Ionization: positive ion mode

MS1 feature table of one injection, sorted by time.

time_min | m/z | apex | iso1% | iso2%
17.22 | 684.214 | 5.9e1 | - | -
17.22 | 557.457 | 3.2e1 | - | -
17.23 | 560.519 | 9.8e1 | - | -
17.23 | 752.729 | 4.5e1 | - | -
17.23 | 670.637 | 1.1e2 | - | -
17.23 | 508.487 | 9.5e1 | - | -
17.23 | 535.499 | 8.1e1 | - | -
17.23 | 974.840 | 4.2e1 | - | -
17.24 | 673.640 | 1.1e2 | - | -
17.24 | 443.335 | 9.8e1 | - | -
17.24 | 702.687 | 9.5e1 | - | -
17.24 | 683.642 | 7.7e1 | - | -
17.24 | 525.517 | 7.3e1 | - | -
17.24 | 762.742 | 6.1e1 | - | -
17.24 | 129.991 | 4.3e1 | - | -
17.24 | 489.399 | 2.4e1 | - | -
17.25 | 628.582 | 1.1e2 | - | -
17.25 | 534.506 | 1.1e2 | - | -
17.25 | 657.613 | 8.0e1 | - | -
17.25 | 776.742 | 4.3e1 | - | -
17.25 | 710.744 | 3.8e1 | - | -
17.25 | 450.408 | 3.6e1 | - | -
17.26 | 399.319 | 1.0e2 | - | -
17.26 | 566.898 | 9.8e1 | - | -
17.26 | 744.707 | 6.5e1 | - | -
17.26 | 441.311 | 5.5e1 | - | -
17.26 | 669.592 | 4.5e1 | - | -
17.27 | 487.362 | 8.8e1 | - | -
17.27 | 689.681 | 7.8e1 | - | -
17.27 | 521.483 | 6.6e1 | - | -
17.27 | 750.764 | 4.7e1 | - | -
17.27 | 533.457 | 4.0e1 | - | -
17.28 | 537.513 | 9.1e1 | - | -
17.28 | 601.546 | 8.9e1 | - | -
17.28 | 547.499 | 7.5e1 | - | -
17.28 | 727.663 | 5.5e1 | - | -
17.28 | 497.488 | 4.1e1 | - | -
17.28 | 465.424 | 2.5e1 | - | -
17.28 | 589.553 | 1.0e2 | - | -
17.28 | 546.505 | 9.3e1 | - | -
17.28 | 572.524 | 8.4e1 | - | -
17.28 | 726.694 | 5.8e1 | - | -
17.28 | 748.753 | 5.2e1 | - | -
17.29 | 498.900 | 8.8e1 | - | -
17.29 | 498.511 | 6.1e1 | - | -
17.29 | 664.440 | 2.9e1 | - | -
17.30 | 422.345 | 9.1e1 | - | -
17.30 | 731.721 | 4.6e1 | - | -
17.31 | 642.592 | 9.7e1 | - | -
17.31 | 586.537 | 8.9e1 | - | -
17.31 | 542.556 | 6.5e1 | - | -
17.31 | 406.333 | 4.9e1 | - | -
17.31 | 729.711 | 3.7e1 | - | -
17.31 | 768.727 | 3.5e1 | - | -
17.31 | 789.794 | 2.9e1 | - | -
17.32 | 629.583 | 9.9e1 | - | -
17.32 | 615.558 | 8.9e1 | - | -
17.32 | 697.651 | 6.8e1 | - | -
17.32 | 326.877 | 2.4e1 | - | -
17.33 | 734.767 | 9.0e1 | - | -
17.33 | 708.730 | 6.6e1 | - | -
17.34 | 597.627 | 8.8e1 | - | -
17.34 | 469.930 | 6.7e1 | - | -
17.34 | 510.500 | 1.1e2 | - | -
17.34 | 487.369 | 8.2e1 | - | -
17.34 | 521.492 | 5.6e1 | - | -
17.34 | 747.724 | 4.2e1 | - | -
17.34 | 758.740 | 4.2e1 | - | -
17.34 | 774.746 | 3.9e1 | - | -
17.35 | 706.692 | 1.1e2 | - | -
17.35 | 560.514 | 1.0e2 | - | -
17.35 | 523.502 | 7.5e1 | - | -
17.35 | 136.028 | 2.3e1 | - | -
17.36 | 628.582 | 1.1e2 | - | -
17.36 | 718.724 | 9.3e1 | - | -
17.36 | 537.515 | 9.2e1 | - | -
17.36 | 498.502 | 6.3e1 | - | -
17.36 | 663.448 | 5.4e1 | - | -
17.36 | 129.991 | 4.1e1 | - | -
17.36 | 945.840 | 2.6e1 | - | -
17.37 | 362.937 | 1.1e2 | - | -
17.37 | 587.535 | 8.9e1 | - | -
17.37 | 103.955 | 2.8e1 | - | -
17.38 | 551.534 | 1.1e2 | - | -
17.38 | 614.577 | 1.0e2 | - | -
17.38 | 715.675 | 8.7e1 | - | -
17.38 | 717.682 | 7.9e1 | - | -
17.38 | 685.632 | 7.0e1 | - | -
17.38 | 478.447 | 3.8e1 | - | -
17.38 | 758.728 | 3.2e1 | - | -
17.38 | 764.804 | 2.2e1 | - | -
17.39 | 600.549 | 1.1e2 | - | -
17.39 | 575.530 | 9.8e1 | - | -
17.39 | 682.661 | 8.7e1 | - | -
17.39 | 352.361 | 8.5e1 | - | -
17.39 | 573.513 | 7.5e1 | - | -
17.39 | 438.414 | 2.8e1 | - | -
17.39 | 549.520 | 8.6e1 | - | -
17.39 | 535.509 | 7.6e1 | - | -
17.39 | 713.686 | 7.0e1 | - | -
17.39 | 728.708 | 6.7e1 | - | -
17.39 | 733.690 | 5.9e1 | - | -
17.39 | 724.677 | 5.7e1 | - | -
17.40 | 586.526 | 9.7e1 | - | -
17.40 | 669.631 | 9.1e1 | - | -
17.40 | 699.650 | 7.1e1 | - | -
17.40 | 506.483 | 6.5e1 | - | -
17.40 | 725.696 | 4.5e1 | - | -
17.40 | 737.680 | 3.4e1 | - | -
17.40 | 186.152 | 2.5e1 | - | -
17.41 | 567.569 | 1.1e2 | - | -
17.41 | 687.648 | 1.0e2 | - | -
17.41 | 566.901 | 9.6e1 | - | -
17.41 | 698.652 | 9.5e1 | - | -
17.41 | 583.598 | 9.2e1 | - | -
17.41 | 546.500 | 8.6e1 | - | -
17.41 | 634.870 | 7.3e1 | - | -
17.41 | 518.474 | 5.4e1 | - | -
17.41 | 756.741 | 4.5e1 | - | -
17.42 | 672.630 | 1.1e2 | - | -
17.42 | 687.660 | 9.0e1 | - | -
17.42 | 601.551 | 9.0e1 | - | -
17.42 | 561.513 | 7.8e1 | - | -
17.42 | 685.648 | 7.6e1 | - | -
17.42 | 443.340 | 6.9e1 | - | -
17.42 | 870.784 | 3.8e1 | - | -
17.42 | 537.921 | 3.6e1 | - | -
17.42 | 764.527 | 3.4e1 | - | -
17.42 | 673.879 | 3.0e1 | - | -
17.43 | 615.572 | 9.9e1 | - | -
17.43 | 696.675 | 9.4e1 | - | -
17.43 | 525.511 | 6.9e1 | - | -
17.43 | 479.424 | 3.3e1 | - | -
17.44 | 703.683 | 9.1e1 | - | -
17.44 | 541.560 | 6.2e1 | - | -
17.44 | 504.453 | 4.9e1 | - | -
17.44 | 759.705 | 3.7e1 | - | -
17.44 | 757.727 | 3.6e1 | - | -
17.45 | 684.633 | 1.0e2 | - | -
17.45 | 553.550 | 1.1e2 | - | -
17.45 | 546.507 | 8.6e1 | - | -
17.45 | 727.677 | 5.4e1 | - | -
17.45 | 530.452 | 4.0e1 | - | -
17.45 | 784.757 | 3.3e1 | - | -
17.45 | 475.383 | 2.2e1 | - | -
17.46 | 770.849 | 1.1e2 | - | -
17.46 | 700.665 | 9.6e1 | - | -
17.46 | 613.529 | 6.1e1 | - | -
17.46 | 129.991 | 5.0e1 | - | -
17.47 | 642.594 | 1.2e2 | - | -
17.47 | 265.971 | 1.1e2 | - | -
17.47 | 625.629 | 1.0e2 | - | -
17.47 | 498.911 | 8.6e1 | - | -
17.47 | 728.696 | 8.6e1 | - | -
17.47 | 612.649 | 6.6e1 | - | -
17.47 | 401.937 | 4.3e1 | - | -
17.47 | 480.460 | 4.1e1 | - | -
17.47 | 686.465 | 4.1e1 | - | -
17.47 | 149.941 | 2.5e1 | - | -
17.48 | 567.572 | 1.0e2 | - | -
17.48 | 702.862 | 9.3e1 | - | -
17.48 | 512.528 | 8.4e1 | - | -
17.48 | 782.747 | 2.8e1 | - | -
17.48 | 755.634 | 2.0e1 | - | -
17.49 | 577.548 | 1.1e2 | - | -
17.49 | 694.696 | 1.1e2 | - | -
17.49 | 724.682 | 6.3e1 | - | -
17.49 | 726.688 | 5.4e1 | - | -
17.49 | 731.714 | 5.3e1 | - | -
17.50 | 675.657 | 1.1e2 | - | -
17.50 | 617.582 | 1.1e2 | - | -
17.50 | 569.583 | 6.7e1 | - | -
17.50 | 492.454 | 5.9e1 | - | -
17.50 | 129.995 | 5.2e1 | - | -
17.50 | 749.737 | 4.9e1 | - | -
17.50 | 466.430 | 3.6e1 | - | -
17.50 | 563.533 | 1.1e2 | - | -
17.50 | 560.520 | 1.1e2 | - | -
17.50 | 643.595 | 9.9e1 | - | -
17.50 | 770.864 | 8.1e1 | - | -
17.50 | 708.628 | 4.4e1 | - | -
17.51 | 631.584 | 1.1e2 | - | -
17.51 | 567.563 | 1.1e2 | - | -
17.51 | 115.089 | 1.0e2 | - | -
17.51 | 510.508 | 1.0e2 | - | -
17.51 | 716.687 | 9.6e1 | - | -
17.51 | 657.612 | 9.6e1 | - | -
17.51 | 561.503 | 8.8e1 | - | -
17.51 | 701.648 | 7.0e1 | - | -
17.51 | 758.759 | 4.7e1 | - | -
17.52 | 654.623 | 1.1e2 | - | -
17.52 | 615.554 | 9.8e1 | - | -
17.52 | 698.667 | 8.8e1 | - | -
17.52 | 730.709 | 7.6e1 | - | -
17.52 | 742.736 | 5.3e1 | - | -
17.52 | 468.454 | 4.5e1 | - | -
17.52 | 517.433 | 4.2e1 | - | -
17.53 | 534.503 | 1.0e2 | - | -
17.53 | 669.613 | 7.3e1 | - | -
17.53 | 570.613 | 6.1e1 | - | -
17.53 | 464.422 | 3.1e1 | - | -
17.54 | 526.528 | 1.1e2 | 47 | -
17.54 | 689.673 | 9.6e1 | - | -
17.54 | 551.529 | 9.4e1 | - | -
17.54 | 508.483 | 9.1e1 | - | -
17.54 | 546.499 | 8.9e1 | - | -
17.54 | 714.662 | 8.5e1 | - | -
17.54 | 547.494 | 7.1e1 | - | -
17.54 | 511.502 | 5.8e1 | - | -
17.54 | 653.696 | 5.5e1 | - | -
17.54 | 786.813 | 3.3e1 | - | -
17.54 | 877.873 | 2.9e1 | - | -
17.55 | 586.534 | 8.8e1 | - | -
17.55 | 694.705 | 8.8e1 | - | -
17.55 | 532.501 | 7.4e1 | - | -
17.55 | 712.668 | 7.2e1 | - | -
17.55 | 506.475 | 6.5e1 | - | -
17.55 | 338.343 | 6.0e1 | - | -
17.55 | 491.424 | 3.0e1 | - | -
17.56 | 615.566 | 1.0e2 | - | -
17.56 | 628.575 | 1.0e2 | - | -
17.56 | 575.531 | 8.1e1 | - | -
17.56 | 720.715 | 8.0e1 | - | -
17.56 | 748.752 | 5.6e1 | - | -
17.56 | 545.492 | 5.3e1 | - | -
17.56 | 736.657 | 3.6e1 | - | -
17.56 | 587.523 | 7.9e1 | - | -
17.56 | 549.531 | 7.8e1 | - | -
17.56 | 719.688 | 6.1e1 | - | -
17.56 | 507.466 | 3.9e1 | - | -
17.57 | 543.453 | 3.4e1 | - | -
17.58 | 659.616 | 1.0e2 | - | -
17.58 | 685.426 | 5.4e1 | - | -
17.58 | 521.487 | 5.3e1 | - | -
17.58 | 726.684 | 5.3e1 | - | -
17.58 | 530.478 | 4.1e1 | - | -
17.59 | 614.566 | 1.1e2 | - | -
17.59 | 519.444 | 3.9e1 | - | -
17.60 | 781.743 | 2.6e1 | - | -
17.61 | 671.629 | 8.5e1 | - | -
17.61 | 146.983 | 6.4e1 | - | -
17.61 | 714.675 | 8.3e1 | - | -
17.62 | 684.638 | 8.9e1 | - | -
17.62 | 565.547 | 8.6e1 | - | -
17.62 | 733.680 | 5.1e1 | - | -
17.62 | 938.773 | 5.1e1 | - | -
17.62 | 525.518 | 4.7e1 | - | -
17.62 | 406.326 | 4.2e1 | - | -
17.63 | 571.480 | 3.8e1 | - | -
17.64 | 749.708 | 3.2e1 | - | -
17.64 | 1315.777 | 2.7e1 | - | -
17.65 | 658.624 | 1.2e2 | - | -
17.65 | 533.475 | 4.9e1 | - | -
17.66 | 1246.771 | 9.6e1 | - | -
17.66 | 657.610 | 8.4e1 | - | -
17.67 | 623.630 | 1.1e2 | - | -
17.67 | 668.641 | 8.9e1 | - | -
17.67 | 741.886 | 7.3e1 | - | -
17.67 | 1074.760 | 4.8e1 | - | -
17.67 | 518.470 | 4.6e1 | - | -
17.67 | 818.800 | 2.7e1 | - | -
17.67 | 265.965 | 1.0e2 | - | -
17.67 | 469.933 | 7.5e1 | - | -
17.67 | 877.858 | 6.2e1 | - | -
17.67 | 242.937 | 3.7e1 | - | -
17.68 | 675.653 | 1.1e2 | - | -
17.68 | 534.494 | 8.9e1 | - | -
17.68 | 628.593 | 8.6e1 | - | -
17.68 | 698.656 | 7.5e1 | - | -
17.68 | 572.517 | 6.5e1 | - | -
17.68 | 599.525 | 6.3e1 | - | -
17.68 | 726.690 | 5.9e1 | - | -
17.68 | 772.756 | 4.2e1 | - | -
17.69 | 642.601 | 1.0e2 | - | -
17.69 | 702.668 | 9.7e1 | 70 | -
17.70 | 510.497 | 8.9e1 | - | -
17.70 | 714.692 | 8.3e1 | - | -
17.70 | 605.895 | 6.1e1 | - | -
17.70 | 1081.813 | 3.9e1 | - | -
17.71 | 716.700 | 9.5e1 | - | -
17.71 | 524.520 | 9.4e1 | - | -
17.71 | 545.484 | 4.9e1 | - | -
17.71 | 752.736 | 4.4e1 | - | -
17.71 | 1013.814 | 3.9e1 | - | -
17.71 | 431.926 | 3.4e1 | - | -
17.72 | 679.681 | 9.4e1 | - | -
17.72 | 446.895 | 3.5e1 | - | -
17.72 | 677.671 | 1.1e2 | - | -
17.72 | 587.531 | 7.6e1 | - | -
17.72 | 583.601 | 6.1e1 | - | -
17.72 | 504.459 | 4.5e1 | - | -
17.73 | 567.560 | 1.0e2 | - | -
17.73 | 600.551 | 9.5e1 | - | -
17.73 | 809.870 | 6.6e1 | - | -
17.73 | 605.908 | 5.3e1 | - | -
17.73 | 505.443 | 3.4e1 | - | -
17.73 | 466.445 | 2.7e1 | - | -
17.74 | 560.521 | 1.0e2 | - | -
17.74 | 685.614 | 7.6e1 | - | -
17.74 | 535.494 | 7.5e1 | - | -
17.74 | 765.731 | 2.9e1 | - | -
17.75 | 526.525 | 1.1e2 | - | -
17.75 | 577.549 | 1.0e2 | - | -
17.75 | 524.514 | 1.0e2 | - | -
17.75 | 601.537 | 9.4e1 | - | -
17.75 | 670.623 | 9.3e1 | - | -
17.75 | 641.590 | 9.1e1 | - | -
17.75 | 728.712 | 7.4e1 | - | -
17.76 | 656.610 | 1.1e2 | - | -
17.76 | 563.537 | 1.0e2 | - | -
17.76 | 628.575 | 9.8e1 | - | -
17.76 | 510.507 | 8.5e1 | - | -
17.76 | 546.496 | 8.4e1 | - | -
17.76 | 711.667 | 6.2e1 | - | -
17.76 | 735.778 | 4.0e1 | - | -
17.76 | 490.442 | 2.9e1 | - | -
17.76 | 477.413 | 2.6e1 | - | -
17.77 | 574.535 | 1.1e2 | - | -
17.77 | 659.614 | 1.0e2 | - | -
17.77 | 537.523 | 1.0e2 | - | -
17.77 | 553.540 | 8.7e1 | - | -
17.77 | 693.693 | 8.4e1 | - | -
17.77 | 657.603 | 8.2e1 | - | -
17.77 | 1346.703 | 3.0e1 | - | -
17.78 | 643.596 | 1.0e2 | - | -
17.78 | 684.647 | 9.9e1 | - | -
17.78 | 522.503 | 9.2e1 | - | -
17.78 | 549.518 | 9.2e1 | - | -
17.78 | 103.959 | 5.6e1 | - | -
17.78 | 717.676 | 5.5e1 | - | -
17.78 | 597.604 | 8.3e1 | - | -
17.78 | 740.680 | 3.3e1 | - | -
17.82 | 103.508 | 1.1e2 | - | -
17.83 | 537.203 | 1.0e2 | - | -
17.83 | 465.270 | 9.6e1 | - | -
17.83 | 137.968 | 6.9e1 | - | -
17.83 | 416.796 | 5.9e1 | - | -
17.83 | 178.996 | 5.4e1 | - | -
17.84 | 169.983 | 9.7e1 | - | -
17.85 | 110.523 | 4.9e1 | - | -
17.85 | 183.993 | 4.5e1 | - | -
17.85 | 420.791 | 4.5e1 | - | -
17.86 | 259.878 | 6.5e1 | - | -
17.86 | 163.996 | 5.6e1 | - | -
17.86 | 109.023 | 3.1e1 | - | -
17.89 | 115.966 | 4.9e1 | - | -
17.89 | 358.814 | 3.7e1 | - | -
17.89 | 133.932 | 9.9e1 | - | -
17.89 | 286.873 | 2.5e1 | - | -
17.89 | 190.977 | 1.2e1 | - | -
17.90 | 294.872 | 8.6e1 | - | -
17.90 | 112.959 | 7.0e1 | - | -
17.91 | 275.895 | 1.1e2 | - | -
17.91 | 156.971 | 5.9e1 | - | -
17.91 | 138.997 | 5.3e1 | - | -
17.92 | 139.975 | 9.7e1 | - | -
17.92 | 263.875 | 3.3e1 | - | -
17.92 | 129.958 | 3.0e1 | - | -
17.93 | 147.974 | 7.2e1 | - | -
17.93 | 110.523 | 5.9e1 | - | -
17.93 | 126.961 | 3.2e1 | - | -
17.93 | 127.970 | 2.0e1 | - | -
17.93 | 127.452 | 1.3e1 | - | -
17.94 | 110.518 | 4.5e1 | - | -
17.94 | 176.967 | 1.5e1 | - | -
17.94 | 133.940 | 1.3e1 | - | -
17.94 | 304.892 | 4.7e1 | - | -
17.95 | 453.771 | 3.6e1 | - | -
17.96 | 114.970 | 9.6e1 | - | -
17.96 | 142.969 | 9.3e1 | - | -
17.96 | 153.955 | 3.1e1 | - | -
17.96 | 413.759 | 1.2e1 | - | -
17.97 | 127.972 | 2.5e1 | - | -
17.97 | 108.961 | 1.1e1 | - | -
17.98 | 139.973 | 1.1e2 | - | -
17.99 | 172.001 | 7.5e1 | - | -
17.99 | 531.763 | 3.1e1 | - | -
17.99 | 451.784 | 2.3e1 | - | -
17.99 | 346.852 | 1.0e1 | - | -
17.99 | 185.966 | 8.7e1 | - | -
17.99 | 502.794 | 1.3e1 | - | -
17.99 | 483.757 | 1.3e1 | - | -
18.00 | 305.873 | 6.7e1 | - | -
18.00 | 490.731 | 2.3e1 | - | -
18.01 | 385.831 | 7.1e1 | - | -
18.01 | 165.453 | 5.6e1 | - | -
18.01 | 223.918 | 4.1e1 | - | -
18.01 | 136.462 | 1.4e1 | - | -
18.01 | 492.769 | 1.3e1 | - | -
18.02 | 159.972 | 9.3e1 | - | -
18.02 | 338.847 | 5.2e1 | - | -
18.03 | 505.752 | 1.8e1 | - | -
18.03 | 695.648 | 1.4e1 | - | -
18.04 | 287.898 | 1.1e2 | - | -
18.04 | 169.979 | 4.1e1 | - | -
18.04 | 256.888 | 2.6e1 | - | -
18.04 | 603.646 | 2.2e1 | - | -
18.04 | 500.760 | 1.4e1 | - | -
18.05 | 456.779 | 1.8e1 | - | -
18.05 | 439.761 | 1.6e1 | - | -
